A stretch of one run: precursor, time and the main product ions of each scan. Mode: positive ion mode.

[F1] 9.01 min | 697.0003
10-100% | 117.090 157.103 175.135 186.125 233.177 313.200 331.212 337.103 371.245 384.327 389.255 447.295 505.338 563.372 621.416 679.458 693.470 695.467

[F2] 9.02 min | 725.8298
10-100% | 723.604 725.833
0-10% | 117.091 175.131 215.165 232.115 233.174 365.141 371.243 438.283 447.295 496.331 525.356 563.377 621.326 699.976 723.508

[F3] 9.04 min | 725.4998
10-100% | 723.604 725.499
0-10% | 117.092 186.125 351.228 409.261 409.765 438.288 496.336 525.364 679.460 699.474

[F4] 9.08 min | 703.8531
10-100% | 175.135 365.136 366.137 384.326 385.331 401.352 402.359 665.598 666.604 699.980 700.482 700.983 701.488
0-10% | 105.071 117.092 355.303 356.304 667.603

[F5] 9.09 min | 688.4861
10-100% | 115.074 117.092 175.135 186.123 233.177 313.199 387.238 389.252 445.278 447.295 503.320 505.335 561.359 563.362 679.459 684.957 685.457 685.961

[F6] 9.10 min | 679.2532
10-100% | 337.106 365.137 366.141 381.386 645.632
0-10% | 338.109 367.143 677.447

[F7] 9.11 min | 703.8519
10-100% | 117.092 365.137 366.144 384.328 385.332 401.353 402.354 665.602 666.604 699.979 700.480 700.982 701.484
0-10% | 87.045 115.075 175.134 355.298 701.533

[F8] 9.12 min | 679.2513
10-100% | 337.105 338.109 365.138 366.141
0-10% | 381.388 645.626 677.448

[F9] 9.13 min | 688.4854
10-100% | 115.076 684.956 685.457 685.956
0-10% | 117.092 156.096 329.199 369.227 389.252 445.277 447.291 503.323 505.336 561.363 621.413 661.952 679.459 684.461

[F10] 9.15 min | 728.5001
10-100% | 725.498 725.832 726.168 728.500
0-10% | 115.076 117.090 157.105 175.134 186.125 331.210 389.252 447.298 505.337 563.380 679.461 724.969 726.500 726.837

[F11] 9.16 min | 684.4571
10-100% | 381.384 645.631 684.454
0-10% | 115.078 337.103 339.111 364.356 365.137 366.140 367.142 382.390 646.636 647.630 661.453 661.971 662.452 680.940 681.438

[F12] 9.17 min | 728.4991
10-100% | 725.832 728.499
0-10% | 117.091 175.133 186.127 233.175 331.210 389.251 447.294 505.338 563.370 621.424 679.463 724.978 725.497 726.167 726.499 726.834

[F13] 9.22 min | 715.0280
10-100% | 115.075 117.091 157.103 157.123 175.134 233.175 313.198 331.209 387.238 389.252 445.279 447.295 505.337 563.378 564.387 619.404 621.420 679.462

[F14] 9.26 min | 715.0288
10-100% | 115.075 117.091 175.133 233.178 311.184 313.200 331.209 387.235 389.254 445.275 447.294 503.316 505.333 563.377 564.378 621.421 679.459 713.473

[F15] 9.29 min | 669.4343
10-100% | 667.409 669.433
0-10% | 325.198 365.136 366.144 475.292 647.425 666.479

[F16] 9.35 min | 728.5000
10-100% | 725.497 725.831 726.166 726.495 726.836 728.497
0-10% | 117.092 505.339 726.988

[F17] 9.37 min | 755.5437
10-100% | 117.091 157.102 175.132 186.125 233.179 313.202 331.211 371.237 389.253 447.291 505.337 506.341 563.376 621.419 622.426 679.450 680.474 737.516

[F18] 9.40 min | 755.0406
10-100% | 115.076 117.091 157.105 175.132 186.126 233.175 273.185 313.204 331.212 389.252 447.294 505.337 506.339 563.382 564.377 621.421 679.458 737.504

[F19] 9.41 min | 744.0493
10-100% | 115.075 117.091 157.104 157.122 175.133 186.124 233.176 331.212 389.252 445.279 447.292 448.298 505.335 506.337 563.377 621.422 679.461 737.502

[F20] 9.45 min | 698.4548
10-100% | 384.327 698.452
0-10% | 337.107 665.600 666.594 675.445

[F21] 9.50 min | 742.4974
10-100% | 742.497
0-10% | 87.044 115.075 117.091 157.105 331.213 387.237 389.251 445.277 447.291 503.321 505.332 563.377 621.419 677.441 679.460 719.995 737.496

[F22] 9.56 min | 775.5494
10-100% | 115.075 117.091 157.104 157.123 175.133 186.124 233.176 331.210 389.252 447.293 448.297 505.334 563.377 564.382 621.418 622.423 679.462 737.503

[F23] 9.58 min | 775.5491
10-100% | 115.076 117.091 157.105 157.121 175.134 186.124 233.175 313.199 331.212 389.252 447.293 448.296 505.335 506.340 563.380 621.418 679.460 737.502

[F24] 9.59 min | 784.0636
10-100% | 117.090 157.104 157.121 175.134 186.125 233.174 313.201 389.253 447.291 505.336 563.379 621.420 679.463 680.468 725.489 725.834 726.166 737.502

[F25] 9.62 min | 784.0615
10-100% | 99.079 115.074 117.092 175.133 186.123 215.144 233.178 337.105 389.254 390.259 447.295 505.334 563.379 621.419 679.464 725.825 726.161 737.503

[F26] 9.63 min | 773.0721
10-100% | 115.076 117.091 157.106 175.134 233.176 313.198 331.213 387.235 389.253 447.293 503.316 505.336 561.361 563.379 621.419 679.461 737.507 771.516

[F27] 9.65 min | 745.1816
10-100% | 742.497 745.182
0-10% | 99.082 115.077 117.092 157.124 175.133 380.247 409.266 439.295 447.294 467.814 496.327 525.346 621.416 679.462 743.000 743.499

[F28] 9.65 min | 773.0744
10-100% | 99.080 115.075 117.091 157.104 175.133 186.124 233.174 387.238 389.253 447.294 505.336 563.378 619.405 621.417 622.420 679.463 737.503 771.518

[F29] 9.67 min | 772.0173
10-100% | 115.076 117.091 175.132 186.123 389.252 445.277 447.294 503.320 505.335 563.376 621.417 679.459 737.505 772.017
0-10% | 157.124 233.176 387.236 677.448

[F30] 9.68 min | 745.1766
10-100% | 745.179
0-10% | 87.045 117.092 157.123 175.133 203.094 233.174 409.267 438.281 447.290 467.312 496.820 525.861 621.429 737.515 742.495 742.990 743.500

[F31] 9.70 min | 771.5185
10-100% | 563.381 771.515
0-10% | 115.075 117.090 157.105 175.134 233.177 337.106 387.238 389.243 445.276 447.292 505.336 564.392 621.416 679.464 737.508 748.518

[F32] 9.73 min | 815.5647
10-100% | 815.563
0-10% | 117.096 157.106 175.132 186.125 215.141 233.174 337.105 389.253 447.296 505.339 506.340 563.379 564.378 621.419 679.462 680.462 737.502

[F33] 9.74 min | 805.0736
10-100% | 115.074 117.091 157.103 157.122 175.133 186.125 233.176 331.211 389.252 447.293 505.336 563.379 621.421 679.461 737.503 738.507 745.512 795.545

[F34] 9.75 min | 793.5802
10-100% | 87.043 99.081 108.085 115.076 117.091 137.107 157.122 166.129 175.133 204.157 233.175 291.216 425.311 745.175
0-10% | 118.095 176.142 309.229 483.355

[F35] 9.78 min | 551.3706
10-100% | 174.071 203.091 232.119 551.370
0-10% | 155.081 175.068 204.089 209.012 209.033 249.060 262.130 282.283 307.112 337.108 365.148 494.015 505.335 539.271

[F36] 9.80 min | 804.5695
10-100% | 115.075 117.091 157.103 157.122 175.133 186.125 233.175 313.200 331.208 389.252 447.294 505.335 563.378 621.420 679.461 737.502 745.178 795.546

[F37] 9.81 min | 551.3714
10-100% | 174.073 232.115 551.371
0-10% | 155.077 183.078 203.091 204.091 233.112 247.047 249.045 261.132 282.272 307.108 309.098 365.146 423.185 481.236 549.363

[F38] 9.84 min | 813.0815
10-100% | 117.091 157.121 186.124 215.148 233.175 313.200 337.107 389.253 447.291 505.338 506.346 563.383 621.420 622.424 679.473 737.508 738.505 795.541

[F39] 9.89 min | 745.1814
10-100% | 745.179
0-10% | 99.079 115.077 117.091 157.121 342.219 351.239 409.767 438.284 447.294 467.313 467.815 496.338 496.835 505.337 525.353 554.371 679.458

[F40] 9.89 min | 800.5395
10-100% | 115.074 117.091 157.125 175.133 389.252 447.291 505.336 563.381 621.420 679.456 737.500 744.844 745.179 745.513 745.850 795.551 800.538
0-10% | 561.361

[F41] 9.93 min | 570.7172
10-100% | 570.718
0-10% | 174.073 337.106 423.189 447.294 505.335

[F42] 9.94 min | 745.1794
10-100% | 745.179
0-10% | 99.082 117.091 174.073 380.248 389.251 409.269 438.291 438.787 447.289 467.311 467.813 496.330 505.332 525.342 583.394 621.417 737.495

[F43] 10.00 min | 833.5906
10-100% | 115.076 117.091 157.103 157.122 175.134 186.125 233.175 313.199 331.211 389.252 447.293 505.333 563.379 621.417 622.420 679.458 737.503 795.551

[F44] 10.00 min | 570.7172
10-100% | 570.717
0-10% | 155.081 174.072 175.071 203.091 204.088 209.035 232.111 233.112 249.061 261.139 307.104 365.148 423.187 447.297 505.336 539.278 563.383

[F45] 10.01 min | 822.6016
10-100% | 87.044 99.081 101.096 108.086 115.074 117.091 118.094 137.106 157.123 166.127 175.133 233.175 291.217
0-10% | 173.117 176.138 204.156 367.273 541.392

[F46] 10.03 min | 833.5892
10-100% | 115.075 117.091 157.123 175.134 186.124 233.175 331.208 389.251 447.294 505.334 506.336 563.378 621.420 679.460 737.502 795.544 830.066 830.564

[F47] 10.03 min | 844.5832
10-100% | 844.582
0-10% | 117.092 157.102 157.123 175.131 186.125 215.145 233.175 389.250 445.285 447.295 503.323 505.336 563.373 621.414 679.459 680.462 737.501

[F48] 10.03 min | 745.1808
10-100% | 745.179
0-10% | 87.045 108.086 115.074 117.090 175.133 232.114 409.266 438.288 438.792 447.291 467.306 496.333 496.831 525.353 554.371 679.462 737.503

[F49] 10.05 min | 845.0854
10-100% | 843.577 845.085
0-10% | 117.091 157.103 157.125 175.130 233.175 337.099 389.257 447.293 505.332 563.383 564.385 621.419 679.458 680.454 737.508 795.542

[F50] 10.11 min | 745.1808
10-100% | 745.179
0-10% | 117.092 174.071 175.070 175.133 232.109 313.196 351.227 380.247 389.252 438.291 447.295 467.310 496.331 505.337 525.342 621.420 737.503

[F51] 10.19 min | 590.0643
10-100% | 590.065
0-10% | 117.090 155.078 174.074 175.070 203.094 204.089 232.114 247.048 249.059 261.134 331.202 389.255 409.264 423.196 447.283 505.338 563.373

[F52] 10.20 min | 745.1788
10-100% | 745.179
0-10% | 87.043 99.080 108.088 115.075 117.090 157.106 175.134 232.116 233.173 438.293 447.293 496.330 525.348 612.412 621.426 679.464 737.502

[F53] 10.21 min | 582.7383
10-100% | 117.091 175.133 186.126 313.199 351.226 380.245 389.252 409.268 409.768 438.286 438.792 447.294 448.299 467.310 496.329 505.333 525.352 563.376

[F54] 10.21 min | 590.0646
10-100% | 590.065
0-10% | 99.080 155.078 174.071 175.069 183.079 203.093 204.090 232.108 249.066 261.133 307.105 365.140 389.243 423.182 447.296 505.333 539.268

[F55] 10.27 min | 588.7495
10-100% | 155.078 174.071 175.132 203.093 204.091 232.112 233.176 249.066 261.137 290.156 307.104 380.247 409.265 539.274 558.017 586.045

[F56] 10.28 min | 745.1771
10-100% | 745.180
0-10% | 115.075 117.089 175.132 186.124 389.254 409.270 438.292 447.293 467.308 496.334 496.838 524.340 525.852 563.374

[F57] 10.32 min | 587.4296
10-100% | 87.045 99.080 108.087 115.078 117.090 174.073 175.135 203.097 232.118 233.098 233.180 261.135 337.105 447.294 558.017

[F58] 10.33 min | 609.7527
10-100% | 609.748
0-10% | 155.080 174.073 203.096 233.176 389.248 447.292 496.321 505.335

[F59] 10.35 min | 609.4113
10-100% | 609.412
0-10% | 117.090 155.081 174.075 175.131 203.094 232.114 249.066 307.106 389.242 409.764 438.289 447.292 505.337 563.373 564.373

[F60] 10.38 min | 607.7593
10-100% | 117.091 155.078 174.074 203.093 204.093 232.113 233.112 249.065 261.134 365.146 380.250 389.253 409.266 447.283 496.332 505.329 539.273 563.380

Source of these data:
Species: Homo sapiens
Mass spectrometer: maXis
Preparation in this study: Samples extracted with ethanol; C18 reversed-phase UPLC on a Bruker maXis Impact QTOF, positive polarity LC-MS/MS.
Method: C18 RP-UPLC maXis Impact positive mode
Clinical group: healthy late preterm infant
Material: skin swab
Keywords: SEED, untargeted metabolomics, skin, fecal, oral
